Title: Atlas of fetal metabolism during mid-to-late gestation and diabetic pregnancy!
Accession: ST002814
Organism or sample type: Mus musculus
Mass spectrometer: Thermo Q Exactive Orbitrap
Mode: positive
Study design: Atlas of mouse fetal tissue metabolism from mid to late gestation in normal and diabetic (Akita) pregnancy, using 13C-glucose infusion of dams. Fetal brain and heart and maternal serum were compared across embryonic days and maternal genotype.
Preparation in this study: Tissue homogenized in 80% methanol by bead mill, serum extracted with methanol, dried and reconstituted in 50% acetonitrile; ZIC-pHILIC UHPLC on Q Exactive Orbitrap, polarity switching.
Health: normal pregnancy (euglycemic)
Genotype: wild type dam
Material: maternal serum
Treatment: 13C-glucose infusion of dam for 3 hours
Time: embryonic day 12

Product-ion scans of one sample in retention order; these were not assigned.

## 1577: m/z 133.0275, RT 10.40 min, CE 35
<peak mz="88.0221" i="999"/>
<peak mz="75.2064" i="240"/>
<peak mz="108.1861" i="206"/>
<peak mz="103.9650" i="205"/>
<peak mz="79.7393" i="188"/>
<peak mz="53.5733" i="184"/>
<peak mz="89.6545" i="182"/>
<peak mz="57.1543" i="171"/>
<peak mz="52.1033" i="171"/>

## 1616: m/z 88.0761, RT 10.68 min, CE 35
<peak mz="72.0814" i="999"/>
<peak mz="82.9207" i="412"/>
<peak mz="62.5275" i="393"/>
<peak mz="61.4674" i="388"/>
<peak mz="66.4132" i="354"/>

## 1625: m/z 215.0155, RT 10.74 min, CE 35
<peak mz="215.0156" i="999"/>
<peak mz="169.0108" i="76"/>
<peak mz="87.0983" i="52"/>
<peak mz="70.9988" i="46"/>
<peak mz="102.9230" i="46"/>

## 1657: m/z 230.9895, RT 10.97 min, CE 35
<peak mz="141.0015" i="999"/>
<peak mz="121.9082" i="991"/>
<peak mz="169.3864" i="955"/>
<peak mz="140.3708" i="925"/>
<peak mz="120.3815" i="903"/>
<peak mz="152.7204" i="899"/>
<peak mz="70.5125" i="825"/>
<peak mz="54.7211" i="776"/>
<peak mz="61.2049" i="752"/>

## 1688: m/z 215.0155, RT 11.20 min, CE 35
<peak mz="215.0166" i="999"/>
<peak mz="205.6806" i="304"/>
<peak mz="66.6764" i="255"/>
<peak mz="67.6118" i="241"/>

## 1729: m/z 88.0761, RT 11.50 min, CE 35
<peak mz="72.0815" i="999"/>
<peak mz="84.9638" i="475"/>
<peak mz="75.8959" i="388"/>
<peak mz="55.9945" i="361"/>

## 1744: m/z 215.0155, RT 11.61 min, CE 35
<peak mz="215.0157" i="999"/>
<peak mz="75.0152" i="537"/>

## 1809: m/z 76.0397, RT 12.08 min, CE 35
<peak mz="62.6357" i="999"/>
<peak mz="51.4487" i="887"/>
<peak mz="50.3100" i="859"/>

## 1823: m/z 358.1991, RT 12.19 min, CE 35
<peak mz="212.0945" i="999"/>

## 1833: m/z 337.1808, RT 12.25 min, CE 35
<peak mz="191.0763" i="999"/>

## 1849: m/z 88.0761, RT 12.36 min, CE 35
<peak mz="72.0815" i="999"/>
<peak mz="78.1348" i="314"/>
<peak mz="69.4932" i="305"/>

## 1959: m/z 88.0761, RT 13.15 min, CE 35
<peak mz="72.0817" i="999"/>
<peak mz="55.7010" i="258"/>
<peak mz="76.4966" i="224"/>
<peak mz="70.8234" i="219"/>
<peak mz="61.0181" i="206"/>
<peak mz="58.5469" i="204"/>

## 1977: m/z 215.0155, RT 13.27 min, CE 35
<peak mz="78.9677" i="999"/>
<peak mz="59.9479" i="978"/>
<peak mz="81.0318" i="921"/>

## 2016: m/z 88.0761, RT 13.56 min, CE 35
<peak mz="72.0814" i="999"/>
<peak mz="65.7509" i="217"/>
<peak mz="58.2835" i="216"/>
<peak mz="84.3689" i="211"/>
<peak mz="80.0020" i="208"/>
<peak mz="52.7401" i="195"/>

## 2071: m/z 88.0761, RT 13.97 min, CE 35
<peak mz="72.0814" i="999"/>
<peak mz="59.1856" i="328"/>
<peak mz="68.4895" i="326"/>
<peak mz="73.5597" i="290"/>
<peak mz="51.3363" i="275"/>

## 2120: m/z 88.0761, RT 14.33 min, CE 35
<peak mz="72.0817" i="999"/>
<peak mz="86.4817" i="334"/>
<peak mz="61.0382" i="326"/>

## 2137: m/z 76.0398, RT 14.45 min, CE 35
<peak mz="76.0400" i="999"/>
<peak mz="59.3838" i="679"/>
<peak mz="52.4403" i="609"/>
<peak mz="51.3635" i="537"/>

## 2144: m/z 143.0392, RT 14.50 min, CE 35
<peak mz="120.0236" i="999"/>
<peak mz="97.0078" i="199"/>

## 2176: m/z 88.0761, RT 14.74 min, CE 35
<peak mz="72.0815" i="999"/>
<peak mz="69.0950" i="205"/>
<peak mz="72.5109" i="192"/>

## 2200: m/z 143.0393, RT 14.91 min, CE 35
<peak mz="120.0235" i="999"/>
<peak mz="97.0079" i="147"/>

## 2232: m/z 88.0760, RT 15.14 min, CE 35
<peak mz="72.0815" i="999"/>
<peak mz="75.2573" i="338"/>
<peak mz="74.6984" i="281"/>
<peak mz="54.1751" i="244"/>
<peak mz="53.3632" i="240"/>

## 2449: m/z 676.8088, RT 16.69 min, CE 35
<peak mz="128.9534" i="999"/>
<peak mz="446.8451" i="41"/>

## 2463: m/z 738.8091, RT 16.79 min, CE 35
<peak mz="128.9533" i="999"/>
<peak mz="552.8095" i="49"/>

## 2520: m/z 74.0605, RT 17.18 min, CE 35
<peak mz="50.6772" i="999"/>
<peak mz="67.6570" i="927"/>
<peak mz="72.0200" i="868"/>

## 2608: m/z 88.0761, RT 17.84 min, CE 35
<peak mz="88.0760" i="999"/>
<peak mz="70.0657" i="198"/>
<peak mz="66.0395" i="23"/>

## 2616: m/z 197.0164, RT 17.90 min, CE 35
<peak mz="174.0005" i="999"/>
<peak mz="174.9846" i="941"/>
<peak mz="139.7703" i="62"/>
<peak mz="68.2955" i="56"/>
<peak mz="86.7814" i="54"/>
<peak mz="105.3498" i="53"/>
<peak mz="139.3559" i="51"/>
<peak mz="54.0459" i="47"/>

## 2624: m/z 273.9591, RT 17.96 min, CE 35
<peak mz="256.9337" i="999"/>
<peak mz="102.1387" i="394"/>
<peak mz="160.8305" i="376"/>
<peak mz="59.9480" i="325"/>

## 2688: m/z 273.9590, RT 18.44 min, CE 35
<peak mz="256.9329" i="999"/>
<peak mz="91.2841" i="516"/>
<peak mz="140.8894" i="380"/>
<peak mz="103.2182" i="368"/>
<peak mz="100.5155" i="361"/>
<peak mz="67.7383" i="359"/>
<peak mz="67.1748" i="354"/>
<peak mz="63.6713" i="332"/>

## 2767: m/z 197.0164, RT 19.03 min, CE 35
<peak mz="174.9846" i="999"/>
<peak mz="174.0007" i="990"/>
<peak mz="192.0112" i="71"/>
<peak mz="155.9906" i="49"/>

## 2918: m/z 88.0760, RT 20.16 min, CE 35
<peak mz="72.0814" i="999"/>
<peak mz="61.0739" i="283"/>
<peak mz="62.1949" i="265"/>
<peak mz="62.3689" i="248"/>
<peak mz="56.6191" i="209"/>

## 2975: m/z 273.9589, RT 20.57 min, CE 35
<peak mz="256.9335" i="999"/>
<peak mz="237.4528" i="367"/>
<peak mz="135.0421" i="358"/>
<peak mz="83.5238" i="353"/>
<peak mz="97.1831" i="285"/>
<peak mz="77.5174" i="279"/>
<peak mz="55.8810" i="255"/>
<peak mz="63.7737" i="248"/>

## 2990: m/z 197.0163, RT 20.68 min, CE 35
<peak mz="174.9847" i="999"/>
<peak mz="174.0007" i="859"/>
<peak mz="192.0120" i="65"/>

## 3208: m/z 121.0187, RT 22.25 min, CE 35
<peak mz="81.0704" i="999"/>
<peak mz="63.9211" i="889"/>
<peak mz="75.5144" i="803"/>
<peak mz="64.6712" i="801"/>
<peak mz="56.8807" i="774"/>
<peak mz="50.2846" i="680"/>

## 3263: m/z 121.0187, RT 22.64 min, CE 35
<peak mz="91.2859" i="999"/>
<peak mz="81.1870" i="841"/>
<peak mz="75.8340" i="790"/>
<peak mz="86.5617" i="765"/>
<peak mz="54.2238" i="745"/>
<peak mz="79.1405" i="728"/>
<peak mz="97.6141" i="700"/>
<peak mz="51.6365" i="682"/>
<peak mz="51.4429" i="673"/>

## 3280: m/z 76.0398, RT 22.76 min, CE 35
<peak mz="76.0397" i="999"/>
<peak mz="71.7424" i="815"/>

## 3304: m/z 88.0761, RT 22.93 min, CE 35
<peak mz="72.0815" i="999"/>
<peak mz="63.9834" i="192"/>
<peak mz="59.0142" i="184"/>

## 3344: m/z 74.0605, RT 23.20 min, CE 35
<peak mz="71.4842" i="999"/>
<peak mz="66.5105" i="935"/>
<peak mz="58.4220" i="864"/>
<peak mz="51.1592" i="853"/>

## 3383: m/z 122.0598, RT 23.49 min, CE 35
<peak mz="81.0705" i="999"/>
<peak mz="72.0426" i="709"/>
<peak mz="79.9254" i="618"/>
<peak mz="55.9823" i="605"/>

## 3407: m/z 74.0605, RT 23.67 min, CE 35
<peak mz="52.7645" i="999"/>
<peak mz="61.6542" i="943"/>

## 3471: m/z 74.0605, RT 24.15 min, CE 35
<peak mz="70.8259" i="999"/>
<peak mz="50.6983" i="838"/>
<peak mz="54.0118" i="827"/>

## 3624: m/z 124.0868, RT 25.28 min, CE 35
<peak mz="124.0868" i="999"/>
<peak mz="83.0610" i="38"/>
